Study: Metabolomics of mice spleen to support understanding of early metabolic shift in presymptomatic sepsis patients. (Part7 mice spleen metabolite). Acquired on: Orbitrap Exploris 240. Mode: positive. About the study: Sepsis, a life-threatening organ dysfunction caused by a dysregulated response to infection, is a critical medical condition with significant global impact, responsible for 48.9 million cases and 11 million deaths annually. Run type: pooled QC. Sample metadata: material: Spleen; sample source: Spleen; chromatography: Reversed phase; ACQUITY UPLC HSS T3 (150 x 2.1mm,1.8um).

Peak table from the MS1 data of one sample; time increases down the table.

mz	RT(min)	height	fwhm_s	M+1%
217.068	1.99	2.1e6	4	7
145.050	1.99	7.2e5	7	-
260.172	1.99	5.6e5	3	11
205.082	1.99	5.1e5	3	9
85.028	1.99	4.2e5	3	-
163.060	1.99	3.7e5	4	-
180.087	1.99	2.8e5	4	-
272.172	2.00	1.5e6	4	12
235.092	2.01	3.6e5	4	-
205.101	2.01	3.4e5	3	-
69.045	2.01	3.4e5	13	-
130.086	2.01	3.2e5	4	-
256.090	2.02	6.4e5	4	8
145.061	2.02	3.5e5	4	-
317.218	2.02	2.8e5	4	15
388.231	2.03	3.5e5	4	16
317.193	2.05	3.2e5	4	10
84.044	2.07	1.4e6	4	5
102.055	2.07	7.7e5	4	-
251.070	2.07	6.5e5	4	7
262.176	2.07	3.0e5	4	15
318.177	2.07	2.7e5	4	14
391.182	2.08	4.0e5	4	18
190.964	2.09	6.4e5	3	4
417.246	2.12	3.2e5	4	18
264.101	2.13	8.6e5	3	10
361.220	2.13	2.9e5	3	12
101.060	2.15	1.6e6	4	5
73.969	2.15	3.4e5	18	-
230.113	2.16	7.7e5	4	-
80.049	2.16	5.4e5	3	-
147.076	2.16	4.0e5	4	6
189.123	2.18	1.8e6	5	9
348.151	2.18	4.9e5	4	11
80.049	2.20	4.8e5	10	-
201.123	2.21	8.2e5	4	12
72.081	2.21	6.0e5	4	4
120.065	2.21	2.9e5	4	-
246.156	2.23	2.8e6	4	10
112.051	2.25	7.3e5	4	4
457.169	2.25	3.0e5	5	25
158.118	2.29	3.5e5	4	9
353.029	2.33	7.7e5	4	11
249.983	2.33	5.9e5	4	6
102.055	2.33	3.9e5	4	-
461.225	2.33	3.7e5	9	24
278.153	2.36	7.8e5	4	11
231.116	2.37	4.4e5	17	24
80.049	2.38	3.9e5	4	-
274.187	2.41	1.5e6	4	11
237.090	2.41	4.6e5	5	10
69.045	2.42	3.7e5	17	-
73.969	2.42	3.6e5	15	-
289.187	2.43	1.7e6	4	12
80.049	2.43	4.3e5	6	-
303.177	2.44	7.7e5	4	10
145.049	2.47	1.7e6	4	6
85.028	2.47	1.3e6	4	5
205.121	2.47	5.5e5	4	-
90.055	2.48	5.8e5	5	-
183.074	2.49	3.5e5	4	-
218.113	2.50	6.3e5	4	-
227.103	2.52	5.0e5	4	14
244.129	2.52	4.3e5	4	10
226.118	2.52	3.8e5	4	13
287.117	2.52	3.0e5	4	14
276.167	2.55	1.1e6	5	11
118.086	2.58	9.8e5	22	-
80.049	2.58	3.9e5	5	-
120.065	2.59	2.6e6	5	4
173.092	2.59	1.7e6	5	8
130.050	2.59	9.2e5	2	-
213.085	2.59	7.5e5	5	-
200.103	2.60	2.4e6	5	9
201.087	2.61	2.0e6	4	9
240.095	2.62	2.9e5	5	8
84.044	2.64	8.8e5	5	4
370.172	2.65	5.0e5	4	16
306.159	2.66	2.8e6	5	11
275.135	2.70	4.6e5	4	11
80.049	2.70	4.4e5	7	-
360.122	2.71	3.1e5	4	16
242.186	2.72	2.8e5	4	11
235.092	2.79	3.1e5	5	11
248.124	2.86	2.1e6	5	10
231.097	2.87	3.7e5	5	9
230.113	2.87	3.4e5	5	-
324.167	2.92	6.4e5	13	13
310.176	2.94	8.0e5	5	17
215.648	2.95	5.9e5	6	16
262.176	3.00	1.6e6	5	12
262.140	3.00	1.5e6	5	11
187.108	3.00	4.5e5	13	9
166.086	3.01	3.0e5	4	-
80.049	3.02	4.8e5	20	-
319.140	3.03	5.2e5	5	17
72.081	3.06	1.4e6	3	5
276.119	3.08	2.7e5	5	11
349.208	3.11	1.8e6	5	16
204.087	3.11	7.0e5	6	9
186.076	3.11	3.0e5	4	13
173.092	3.12	3.7e5	5	9
80.049	3.16	5.3e5	15	-
69.045	3.16	4.0e5	53	-
212.113	3.17	4.1e5	5	8
264.873	3.17	3.1e5	78	6
163.060	3.17	2.9e5	5	8
89.964	3.18	8.2e5	122	3
275.135	3.18	4.5e5	5	10
135.969	3.18	4.1e5	98	-
290.171	3.23	1.2e6	5	12
221.113	3.27	9.0e5	4	-
191.103	3.28	2.4e6	4	8
203.103	3.28	4.5e5	4	10
74.060	3.28	2.8e5	6	-
330.693	3.30	4.3e5	6	31
173.092	3.30	2.8e5	5	-
80.049	3.32	5.5e5	31	-
278.117	3.33	7.3e5	5	10
266.075	3.34	6.1e5	6	10
549.100	3.34	3.8e5	4	19
251.106	3.36	5.9e5	6	10
246.145	3.49	1.1e6	5	11
240.095	3.49	3.2e5	5	7
304.161	3.50	1.8e6	5	11
201.087	3.53	6.6e5	5	11
205.118	3.54	9.5e5	5	9
152.057	3.54	4.1e5	5	7
72.081	3.55	1.2e6	5	5
221.113	3.60	2.3e6	5	4
203.103	3.60	4.0e5	5	9
248.124	3.68	3.9e5	5	10
317.193	3.68	3.1e5	5	12
136.062	3.69	5.0e5	6	5
186.058	3.75	2.8e5	7	9
246.145	3.77	2.8e6	5	10
86.096	3.78	1.1e6	2	-
69.070	3.82	4.2e5	3	6
232.027	3.83	6.2e5	5	6
116.107	3.84	1.1e6	6	6
87.100	3.84	6.0e5	3	-
118.086	3.92	9.5e5	64	-
80.049	3.92	5.0e5	6	-
80.049	3.99	4.9e5	3	-
375.235	3.99	4.0e5	6	15
296.124	4.00	3.5e5	6	12
242.089	4.02	4.3e5	4	7
143.118	4.02	3.1e5	5	9
191.103	4.03	2.7e6	5	8
118.086	4.03	1.4e6	12	-
141.158	4.03	1.4e6	5	-
95.153	4.03	7.5e5	5	6
104.071	4.03	4.7e5	5	4
260.172	4.07	1.5e6	6	11
273.101	4.07	3.1e5	6	9
150.055	4.11	6.0e5	6	9
168.066	4.11	5.7e5	6	9
86.096	4.12	1.4e6	2	-
80.049	4.12	6.0e5	8	-
219.098	4.14	5.2e5	6	9
161.092	4.16	3.8e5	4	-
345.224	4.17	8.4e5	5	15
764.317	4.17	3.9e5	5	39
474.666	4.17	3.7e5	4	84
133.105	4.19	2.8e6	5	2
232.027	4.19	1.7e6	5	8
317.116	4.19	1.2e6	5	13
448.210	4.19	1.1e6	4	20
447.202	4.19	6.5e5	5	-
363.121	4.19	6.4e5	5	17
578.297	4.19	4.7e5	5	31
502.130	4.19	4.7e5	5	52
763.311	4.19	4.5e5	5	-
894.406	4.19	3.5e5	4	46
633.224	4.19	3.2e5	4	34
660.184	4.19	2.9e5	4	62
132.095	4.21	2.9e5	6	-
221.095	4.22	7.0e5	5	9
347.204	4.22	2.9e5	4	-
222.112	4.23	2.0e6	6	12
423.233	4.23	7.5e5	3	42
237.090	4.23	7.2e5	5	11
89.964	4.23	4.2e5	7	-
143.082	4.24	1.4e6	3	7
302.164	4.24	2.8e5	3	-
268.140	4.26	8.1e5	3	13
138.043	4.26	7.8e5	3	6
484.324	4.26	5.4e5	3	70
411.899	4.27	1.8e6	2	67
90.055	4.27	1.2e6	4	-
617.344	4.27	9.2e5	2	72
132.066	4.27	5.3e5	3	-
80.049	4.29	2.5e6	14	6
273.084	4.29	2.4e6	3	12
295.066	4.29	1.9e6	3	12
295.187	4.29	1.3e6	3	26
175.002	4.29	5.7e5	4	-
208.640	4.29	4.0e5	3	-
236.971	4.29	3.8e5	3	-
589.367	4.29	3.7e5	3	-
357.893	4.30	8.7e5	3	61
215.103	4.30	6.5e5	3	-
254.111	4.30	3.8e5	3	-
400.579	4.31	1.8e6	2	63
219.098	4.31	1.4e6	3	6
353.221	4.31	4.2e5	3	-
335.006	4.31	3.0e5	6	-
441.626	4.32	5.0e5	3	88
409.677	4.32	4.6e5	2	47
193.064	4.32	3.7e5	3	-
259.171	4.32	2.9e5	3	-
395.907	4.33	7.7e5	3	61
641.414	4.33	6.7e5	3	122
481.563	4.33	4.7e5	4	-
481.313	4.33	4.5e5	3	56
631.410	4.34	8.0e5	3	107
310.151	4.34	7.2e5	3	27
474.061	4.34	6.3e5	3	-
550.690	4.34	5.8e5	3	83
473.810	4.34	5.3e5	3	71
89.964	4.34	4.0e5	32	-
315.203	4.34	2.8e5	6	17
345.250	4.35	7.6e5	3	-
417.209	4.35	7.6e5	2	38
319.140	4.35	6.0e5	3	-
167.091	4.35	5.0e5	5	-
189.073	4.35	4.7e5	6	-
498.322	4.35	3.2e5	2	-
416.571	4.37	4.6e5	2	-
397.256	4.38	1.2e6	3	18
199.131	4.38	6.5e5	3	19
190.618	4.38	5.5e5	3	-
629.798	4.38	5.1e5	3	-
629.999	4.38	4.5e5	3	-
251.166	4.38	4.4e5	3	-
786.996	4.38	4.0e5	3	84
364.137	4.38	3.6e5	3	-
287.190	4.38	3.3e5	3	30
630.199	4.38	3.3e5	2	-
630.903	4.38	3.1e5	3	-
631.154	4.38	2.9e5	3	-
524.997	4.38	2.9e5	6	70
629.597	4.38	2.8e5	3	-
786.745	4.38	2.8e5	3	130
206.048	4.38	2.8e5	3	-
453.173	4.39	2.4e6	2	-
477.170	4.39	1.1e6	2	-
250.080	4.39	9.9e5	3	10
317.218	4.39	9.2e5	3	-
288.167	4.39	9.1e5	3	-
226.082	4.39	6.4e5	3	-
495.518	4.39	5.6e5	3	-
152.107	4.39	5.5e5	6	-
146.118	4.39	4.4e5	9	-
86.096	4.40	2.6e6	4	-
347.229	4.40	1.4e6	3	-
246.145	4.40	1.0e6	3	13
403.230	4.40	8.3e5	3	20
619.146	4.40	8.0e5	3	38
274.187	4.40	7.7e5	2	-
247.075	4.40	6.8e5	3	-
619.397	4.40	6.6e5	3	-
618.896	4.40	5.0e5	3	-
201.123	4.40	4.8e5	3	-
222.656	4.40	4.4e5	3	-
495.318	4.40	4.4e5	3	-
491.193	4.40	4.1e5	3	-
445.720	4.40	4.1e5	3	70
444.209	4.40	3.5e5	3	-
113.048	4.40	3.3e5	3	-
495.719	4.40	3.0e5	3	-
269.113	4.41	1.2e6	3	-
123.044	4.41	8.9e5	3	-
147.044	4.41	7.3e5	3	-
329.722	4.41	6.5e5	3	-
282.006	4.41	6.1e5	3	-
119.049	4.41	4.4e5	3	-
286.083	4.41	3.9e5	3	-
217.118	4.42	2.3e6	15	12
584.294	4.42	1.4e6	2	-
272.124	4.42	1.2e6	3	-
507.991	4.42	7.3e5	3	95
331.234	4.42	5.7e5	3	-
252.150	4.42	5.2e5	3	-
604.180	4.42	3.4e5	3	-
223.075	4.42	2.9e5	3	-
383.204	4.43	2.7e6	3	17
187.108	4.43	2.6e6	3	-
315.194	4.43	2.2e6	3	51
117.959	4.43	1.2e6	90	-
134.081	4.43	9.3e5	3	-
361.245	4.43	8.5e5	2	-
271.140	4.43	6.9e5	3	-
227.102	4.43	5.6e5	12	-
602.843	4.43	5.3e5	3	-
641.720	4.43	4.6e5	3	-
402.231	4.43	4.5e5	2	51
144.066	4.43	4.1e5	5	-
116.071	4.43	3.1e5	16	-
656.223	4.43	2.9e5	5	-
770.063	4.43	2.8e5	3	-
590.370	4.44	1.4e6	3	67
587.123	4.44	8.8e5	3	-
393.915	4.44	8.3e5	3	57
491.905	4.44	7.1e5	3	62
587.373	4.44	6.7e5	3	-
586.872	4.44	5.1e5	3	19
629.991	4.44	4.1e5	2	-
279.677	4.44	4.1e5	3	-
630.192	4.44	4.0e5	3	-
469.699	4.44	3.4e5	3	-
786.987	4.44	3.2e5	3	-
525.164	4.44	3.0e5	6	-
104.053	4.46	2.3e6	3	-
219.098	4.46	1.5e6	3	-
258.181	4.46	1.5e6	3	15
233.113	4.46	1.2e6	3	-
158.154	4.46	9.3e5	3	-
310.522	4.46	8.4e5	3	-
465.280	4.46	7.0e5	3	-
412.923	4.46	4.2e5	2	-
665.662	4.46	3.6e5	3	51
388.231	4.46	2.8e5	3	-
345.225	4.47	1.7e6	3	17
331.209	4.47	7.6e5	3	-
276.119	4.47	6.8e5	4	-
614.252	4.47	6.4e5	3	-
655.332	4.47	4.7e5	3	-
614.395	4.47	4.5e5	3	-
204.087	4.48	1.6e6	3	-
236.113	4.48	1.1e6	3	-
186.076	4.48	5.5e5	3	-
614.109	4.48	4.7e5	3	-
222.656	4.48	4.3e5	3	-
716.459	4.48	3.4e5	3	70
258.108	4.48	3.2e5	3	-
637.164	4.48	3.0e5	3	-
404.250	4.49	1.8e6	2	-
260.197	4.49	8.8e5	3	-
389.240	4.49	5.4e5	2	-
675.424	4.49	4.9e5	3	-
562.854	4.49	4.2e5	3	-
563.021	4.49	3.8e5	3	-
637.038	4.49	3.2e5	2	-
637.289	4.49	3.0e5	3	-
337.713	4.50	6.7e5	3	-
356.193	4.50	6.5e5	3	-
152.057	4.50	4.0e5	3	-
186.124	4.50	3.6e5	3	-
680.826	4.50	2.7e5	3	-
307.083	4.51	2.5e6	3	23
213.123	4.51	1.8e6	19	-
613.159	4.51	1.1e6	3	-
274.187	4.51	9.5e5	3	-
331.234	4.51	9.2e5	3	-
430.259	4.51	4.2e5	3	-
445.255	4.51	3.3e5	3	-
282.120	4.52	2.1e6	3	-
478.604	4.52	2.0e6	2	72
249.108	4.52	1.4e6	3	-
355.544	4.52	8.7e5	2	-
289.150	4.52	5.4e5	3	-
213.134	4.53	8.8e5	3	-
649.001	4.53	8.5e5	3	-
649.084	4.53	6.8e5	4	-
649.335	4.53	4.7e5	3	-
707.818	4.53	4.6e5	5	-
708.000	4.53	4.5e5	4	-
708.181	4.53	4.1e5	3	-
599.233	4.53	3.8e5	3	-
599.309	4.53	3.6e5	4	-
648.917	4.53	3.6e5	3	134
599.155	4.53	3.4e5	3	-
458.236	4.55	2.2e6	4	21
375.224	4.55	6.4e5	3	-
707.909	4.55	6.4e5	3	-
649.167	4.55	5.3e5	5	-
389.240	4.55	5.0e5	3	-
659.756	4.55	4.9e5	3	-
659.840	4.55	4.5e5	4	-
708.092	4.55	4.4e5	3	-
609.007	4.55	4.0e5	2	-
659.589	4.55	3.7e5	3	83
609.083	4.55	3.5e5	3	-
719.732	4.55	3.4e5	4	-
719.642	4.55	2.8e5	4	-
247.129	4.56	2.9e6	4	16
288.155	4.56	1.9e6	6	-
244.129	4.56	7.1e5	3	-
480.286	4.56	6.4e5	3	-
659.672	4.56	4.1e5	3	79
609.161	4.56	2.9e5	3	-
468.600	4.57	2.1e6	2	79
208.653	4.57	1.3e6	3	-
290.171	4.57	8.9e5	3	-
416.298	4.57	7.1e5	3	-
245.113	4.57	5.8e5	3	-
675.217	4.57	4.8e5	3	-
675.417	4.57	4.7e5	3	-
200.139	4.57	4.5e5	3	-
